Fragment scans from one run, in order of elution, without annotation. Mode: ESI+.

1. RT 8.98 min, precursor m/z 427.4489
94.0802:574 97.0988:999 113.1309:580 119.0853:432 124.0922:385 125.1353:675 139.1439:621 151.1549:439 175.1111:419 185.1687:466 195.2036:459 241.1416:371 367.2528:385 425.2899:405

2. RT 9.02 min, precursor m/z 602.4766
105.0718:241 134.0844:300 199.0114:259 212.1589:321 217.1920:283 233.1819:245 265.1863:280 268.1815:307 286.2015:356 292.2239:290 599.4799:286 600.4355:374 600.4802:328 602.4788:999

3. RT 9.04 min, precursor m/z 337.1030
115.0716:670 139.1112:590 158.1195:931 205.1557:545 219.1025:817 221.1529:635 224.1223:851 235.1007:863 239.1239:500 291.1975:477 303.2932:613 321.3253:727 335.1820:999 335.2447:840

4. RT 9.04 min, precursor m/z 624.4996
229.9252:72 233.1771:38 254.9199:33 289.9499:41 333.2430:32 334.2713:47 376.2802:76 402.3496:56 475.9859:47 477.9874:43 540.0057:74 558.0128:43 622.0306:999 624.5024:282

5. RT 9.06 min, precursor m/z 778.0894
87.0445:366 171.1382:999 175.1310:214 199.1670:352 203.1297:267 227.2004:372 228.2035:175 255.2340:289 283.2625:640 284.2831:141 693.9905:912 694.9975:277 736.0334:214 778.0860:222

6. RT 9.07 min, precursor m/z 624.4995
173.1497:38 274.9328:40 308.2236:50 331.9502:38 334.9400:37 351.9561:44 376.2895:58 393.9747:47 475.9994:41 477.9867:31 540.0172:50 622.0280:999 624.4969:423

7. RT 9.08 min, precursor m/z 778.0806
87.0446:160 88.0466:114 157.1197:113 171.1353:654 227.1962:114 243.9443:135 283.2625:902 297.9259:124 429.9425:155 693.9932:999 694.9957:113 736.0425:410 774.5079:128 778.0801:290

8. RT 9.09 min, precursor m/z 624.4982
227.1993:35 245.9306:34 269.9354:41 290.9268:38 308.2210:85 334.2767:40 402.3314:43 475.9945:54 558.0123:41 622.0283:999 624.4952:481

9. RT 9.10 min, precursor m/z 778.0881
87.0450:193 171.1404:140 200.1241:123 246.9166:97 283.2594:136 285.2378:127 349.2461:169 351.2946:106 356.0709:152 449.9513:140 693.9958:999 694.9980:185 736.0343:376 778.0920:331

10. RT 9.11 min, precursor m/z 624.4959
227.2009:34 245.9362:35 246.9184:43 274.9298:45 289.9410:32 308.2217:62 402.3370:60 413.9731:30 477.9904:38 540.0057:45 558.0145:35 622.0301:999 624.4990:380

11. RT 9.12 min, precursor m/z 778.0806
146.0859:84 171.1408:90 175.1329:161 203.1252:91 227.2000:108 233.1649:76 295.2746:73 297.9348:86 355.0687:84 693.9900:999 736.0357:266 737.0419:84 775.5905:75 778.0894:247

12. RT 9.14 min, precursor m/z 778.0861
87.0439:237 117.0939:111 157.1212:151 199.1728:135 243.9383:100 245.9381:166 281.2495:215 309.2759:217 317.9430:185 429.9428:131 470.8521:119 693.9969:999 736.0446:414 778.0919:460

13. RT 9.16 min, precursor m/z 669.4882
134.0876:21 141.1625:20 175.1338:16 177.1137:16 181.1216:19 253.2110:16 289.1560:19 355.0738:18 389.2285:16 430.1094:16 431.0930:17 469.3217:23 648.6416:16 669.4921:999

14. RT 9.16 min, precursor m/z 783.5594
124.0877:45 175.1291:52 199.1734:33 215.1604:33 261.1563:35 273.1942:33 275.2696:48 282.2490:32 291.2077:30 312.2806:40 327.0688:38 349.2640:29 780.6250:36 783.5632:999

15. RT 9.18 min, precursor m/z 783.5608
91.0561:39 101.0714:39 117.0925:89 132.1058:49 157.1236:42 175.1306:57 199.1708:59 205.1658:50 281.2554:40 291.7222:46 320.0591:44 617.4175:56 663.4473:65 783.5548:999

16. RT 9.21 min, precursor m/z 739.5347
113.0613:39 117.0881:36 127.0769:36 133.0835:38 173.1189:47 174.1204:32 223.1643:36 233.1696:43 235.1319:42 282.2477:35 736.4760:55 737.4969:34 737.5943:37 739.5355:999

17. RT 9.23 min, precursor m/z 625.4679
89.0629:100 109.1003:96 175.1330:80 229.9234:133 245.9344:91 282.2808:73 337.1101:95 355.2226:69 393.9768:65 415.9590:70 602.0209:89 622.0272:860 623.0295:539 625.4663:999

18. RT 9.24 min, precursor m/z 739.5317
95.0845:198 117.0929:245 157.1216:320 173.1562:245 196.1479:192 199.1825:306 233.1755:261 344.3158:184 493.3358:200 531.3842:186 573.3992:217 641.4669:178 736.4726:259 739.5335:999

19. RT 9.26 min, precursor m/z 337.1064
95.0834:294 100.0737:208 107.0878:165 111.0456:317 115.0747:208 153.0869:227 165.1305:282 225.0497:149 235.1699:145 272.2471:215 291.1912:165 321.3247:447 335.1859:227 337.1111:999

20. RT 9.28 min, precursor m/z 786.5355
117.0938:69 124.0881:999 125.0911:104 272.1842:74 383.1413:70 439.2042:165 495.2591:343 551.3250:231 552.3407:116 607.3905:187 663.4506:659 664.4608:332 665.4657:93 786.5298:172

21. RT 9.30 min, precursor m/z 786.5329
124.0876:965 125.0854:233 283.2650:110 327.0741:228 383.1404:227 439.1978:166 440.2082:153 495.2655:468 496.2728:152 551.3352:222 552.3318:124 608.3956:114 663.4546:999 664.4641:262

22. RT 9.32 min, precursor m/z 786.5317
117.0930:104 124.0865:999 125.0853:132 327.0753:170 383.1371:162 440.2092:90 495.2689:210 496.2707:97 551.3303:226 607.3849:179 608.3919:188 663.4521:812 664.4568:461 786.5327:227

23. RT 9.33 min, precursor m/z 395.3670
123.1139:191 134.1037:194 145.0959:218 153.1676:172 185.1309:280 189.1654:200 209.1097:184 225.1554:175 275.2756:191 289.2855:178 340.2230:218 378.2740:181 393.2042:191 395.3706:999

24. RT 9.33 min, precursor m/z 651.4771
99.0465:200 117.0886:116 203.1248:151 233.1706:251 238.9395:182 295.2613:119 296.2611:123 313.2135:156 337.1208:200 339.2565:140 340.3525:121 407.2976:119 486.3478:116 651.4811:999

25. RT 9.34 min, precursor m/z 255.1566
121.1028:749 159.1161:779 170.0831:191 178.1385:999 219.1017:705 237.2268:793

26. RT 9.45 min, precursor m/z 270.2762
115.0751:131 153.0519:88 167.1015:129 187.0979:90 270.2745:999

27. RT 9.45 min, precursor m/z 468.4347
125.0599:82 163.1503:81 165.0956:99 216.2003:66 226.2187:999 231.1992:87 237.2307:78 244.2248:251 245.2276:95 350.1649:64 380.1982:95 385.1224:69 449.4882:64 450.4432:74

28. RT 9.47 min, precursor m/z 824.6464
175.1327:63 199.1086:46 199.1712:96 215.1669:49 227.1996:595 228.2031:38 255.2298:999 256.2354:171 283.2588:77 320.2209:41 367.1765:38 805.5085:43 822.0121:70 824.6530:261

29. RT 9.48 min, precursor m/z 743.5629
91.0566:83 117.0965:90 175.1283:79 215.1708:92 217.1840:94 233.1824:87 245.9352:106 283.2586:159 341.1542:87 383.1943:84 387.2466:90 427.2017:92 741.5414:122 743.5611:999

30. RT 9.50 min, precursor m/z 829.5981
93.0672:234 97.0629:170 115.0767:200 117.0878:187 166.0913:207 167.1015:271 175.1322:334 218.1443:331 230.1964:204 331.2858:174 401.3066:200 545.3177:200 622.4239:164 829.6064:999

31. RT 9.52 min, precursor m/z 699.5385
107.0894:45 115.0746:62 119.0832:47 124.0873:43 217.1623:44 256.2258:93 283.2567:47 387.1969:43 417.2252:54 575.3334:53 678.5548:47 680.6031:42 697.5627:55 699.5333:999

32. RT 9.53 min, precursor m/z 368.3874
101.0912:43 107.0868:56 121.1003:32 179.1841:104 207.2055:69 216.1932:44 217.0386:50 233.2308:31 349.1974:37 349.2325:49 351.2507:41 355.0671:49 366.3718:54 368.3896:999

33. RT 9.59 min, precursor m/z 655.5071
118.0863:43 131.0711:39 173.1541:56 186.1113:43 202.1670:37 203.1342:37 225.0458:38 256.2355:37 285.1651:41 337.1022:53 401.2082:54 569.4045:37 652.6485:46 655.5101:999

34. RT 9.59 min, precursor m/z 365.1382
97.0635:93 99.1188:165 187.1468:140 214.0437:88 291.1447:196 305.2093:158 327.2181:168 335.2691:68 346.2745:196 349.2965:72 363.1635:51 363.2005:137 365.1352:999

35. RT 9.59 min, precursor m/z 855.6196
101.0935:243 116.0781:246 175.1333:506 203.1272:375 294.9419:332 317.2193:197 385.1864:197 445.1853:240 493.3329:217 557.4000:181 807.9900:309 852.5477:266 853.6705:197 855.6244:999

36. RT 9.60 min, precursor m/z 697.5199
123.1177:30 151.0876:33 177.1084:30 179.1763:29 189.1660:28 197.1494:23 211.1351:24 262.2501:35 278.1849:28 314.3195:23 328.3405:27 335.1904:22 439.3220:23 697.5201:999

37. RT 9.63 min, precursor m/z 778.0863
117.0886:107 157.1197:88 175.1343:133 227.2053:88 255.2326:95 281.2753:94 305.3206:88 429.9571:102 449.9484:117 693.9927:999 694.9936:144 736.0333:431 775.5573:89 778.0946:282

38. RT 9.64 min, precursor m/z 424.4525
109.1017:92 123.1238:73 180.9981:106 187.1452:117 193.1582:67 203.1815:96 212.1785:86 227.1976:62 299.0786:67 365.1897:83 365.2313:74 389.3531:90 409.3756:75 424.4499:999

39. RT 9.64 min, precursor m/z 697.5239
147.0780:235 177.1175:182 274.2743:166 298.1274:254 323.1437:188 355.1682:182 381.3173:147 403.2619:222 537.3398:153 680.6560:153 695.4761:163 695.5558:435 695.6260:182 697.5140:999

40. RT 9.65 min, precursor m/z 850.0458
101.0917:35 175.1321:83 299.9301:39 340.9247:36 431.9571:43 543.9622:96 583.9680:34 655.9744:43 675.9765:167 807.9997:999 809.0049:158 847.6525:32 850.0408:410

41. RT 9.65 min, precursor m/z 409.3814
84.0781:124 91.0505:113 101.0582:147 189.1557:117 191.1797:117 205.1936:295 221.1981:147 229.1929:132 239.1530:119 269.2178:121 291.1496:117 298.2616:124 365.1649:138 409.3773:999

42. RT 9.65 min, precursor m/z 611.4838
175.1339:52 204.1461:50 227.1995:52 228.1679:65 233.1691:52 264.1071:45 292.2167:44 415.2523:42 423.2863:49 549.5334:52 591.5701:46 609.4158:48 609.4893:72 611.4838:999

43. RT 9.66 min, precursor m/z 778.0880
174.1200:128 175.1329:311 180.1880:140 233.9762:121 239.2369:149 244.9194:114 255.2321:173 269.2433:395 449.9343:128 491.2859:114 693.9937:999 694.9977:268 736.0353:234 778.0887:296

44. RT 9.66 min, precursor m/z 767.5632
87.0449:73 116.0764:57 157.1145:63 175.1334:50 215.1638:60 231.1622:48 232.9957:54 241.2169:58 299.0896:52 345.2271:64 481.3670:47 513.3395:48 764.5974:56 767.5630:999

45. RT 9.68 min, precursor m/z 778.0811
135.1084:104 173.1205:122 223.0709:113 255.9784:106 267.0162:102 269.2407:236 309.2842:111 461.3424:109 561.9933:129 693.9865:999 694.9909:137 736.0446:276 775.5518:130 778.0912:319

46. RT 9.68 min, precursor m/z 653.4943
117.0887:243 118.0919:95 203.1295:89 207.1344:71 256.2672:70 278.1168:80 292.2310:49 307.2670:91 337.0990:120 339.1325:58 357.1464:96 367.1935:80 651.6601:92 653.4953:999

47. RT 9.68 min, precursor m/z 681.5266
97.0636:72 169.0843:55 265.2852:55 273.1551:51 295.2158:59 298.2151:61 317.2837:53 368.3854:55 441.0461:67 597.9637:86 625.3765:55 678.4130:104 679.4696:81 681.5257:999

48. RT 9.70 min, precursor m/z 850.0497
236.9676:83 245.9347:84 247.9322:88 283.2673:50 319.9339:64 431.9428:90 543.9774:77 563.3806:51 563.9749:70 635.9689:48 675.9749:167 808.0045:999 809.0042:193 850.0486:409

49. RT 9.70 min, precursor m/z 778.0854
213.1460:80 227.1943:94 238.1562:66 269.2441:88 291.2210:108 449.9773:63 522.9449:65 559.4158:70 561.9684:65 563.3254:68 693.9879:999 695.0075:76 736.0344:269 778.0790:284

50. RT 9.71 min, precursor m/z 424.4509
121.0991:264 155.1820:164 162.1379:122 176.1460:109 193.0838:149 217.1185:166 231.2032:102 237.0528:155 253.1364:127 323.2136:113 330.2163:98 365.2512:98 404.1170:124 424.4498:999

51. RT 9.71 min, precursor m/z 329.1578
101.0613:164 175.1102:200 183.0047:136 193.0875:214 197.1131:307 203.1868:146 225.1116:318 263.8950:218 274.1888:164 283.1603:193 293.1647:161 312.1865:125 327.3411:150 329.1599:999

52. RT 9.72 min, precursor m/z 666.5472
97.0687:83 97.0979:66 125.0724:69 168.1296:78 260.2337:67 269.2391:76 280.2660:77 311.2953:100 364.2762:63 402.3377:92 418.3276:113 607.4139:92 664.4628:74 666.5435:999

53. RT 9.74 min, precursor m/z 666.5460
85.0254:93 96.0792:93 269.2534:130 280.0912:102 287.0020:89 295.1454:112 344.2917:192 350.2686:147 402.3405:198 448.3404:117 496.2858:114 551.3228:207 664.4680:128 666.5536:999

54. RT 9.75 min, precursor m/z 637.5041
121.0963:46 153.0849:50 177.1250:43 180.1408:58 231.1696:46 250.2460:47 297.1735:39 300.2918:46 347.1799:39 353.2748:46 381.3192:39 489.3340:68 631.4120:45 637.5007:999

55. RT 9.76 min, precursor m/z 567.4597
98.0595:207 169.0860:197 261.1508:213 263.2002:183 282.2726:382 296.2899:232 299.2997:197 300.3053:253 309.3256:242 310.3047:291 523.5945:189 564.4930:253 565.5729:636 567.4590:999

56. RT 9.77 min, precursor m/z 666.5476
117.0899:122 203.1263:115 207.1322:120 213.1129:153 227.1930:130 233.1683:125 269.2405:124 304.2630:194 334.2888:125 350.2670:117 402.3402:196 418.3353:124 552.3329:125 666.5411:999

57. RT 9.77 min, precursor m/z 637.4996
233.1654:77 236.2308:98 275.1937:87 281.2426:98 305.2239:83 352.1754:110 365.1333:82 383.2824:88 391.2744:70 410.4142:75 580.5446:92 616.6119:70 634.2958:103 637.5012:999

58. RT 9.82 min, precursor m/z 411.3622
95.0445:105 101.0624:116 125.0783:118 163.1111:108 179.0696:116 240.1319:131 240.8856:108 257.2218:112 282.2405:121 345.3307:114 374.2701:93 376.2780:110 409.0853:142 411.3566:999

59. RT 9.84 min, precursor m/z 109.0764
98.9545:253 109.0772:999

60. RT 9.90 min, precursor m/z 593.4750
211.1668:106 232.9005:122 251.9115:156 264.8482:117 267.1588:115 277.2923:113 280.2233:108 310.3015:120 327.1461:135 337.1544:151 365.1242:147 369.1719:142 495.4559:156 593.4669:999

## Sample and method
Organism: Homo sapiens
Mass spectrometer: maXis
Preparation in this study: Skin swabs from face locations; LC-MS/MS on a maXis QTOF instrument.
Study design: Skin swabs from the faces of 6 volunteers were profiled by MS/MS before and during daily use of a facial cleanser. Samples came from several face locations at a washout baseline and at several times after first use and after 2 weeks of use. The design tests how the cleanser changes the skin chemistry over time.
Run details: time: day 1, 8 hours after first use; material: facial skin swab; treatment: Colgate facial cleanser
Title: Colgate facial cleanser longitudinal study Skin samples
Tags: Facial cleanser, skin, temporal
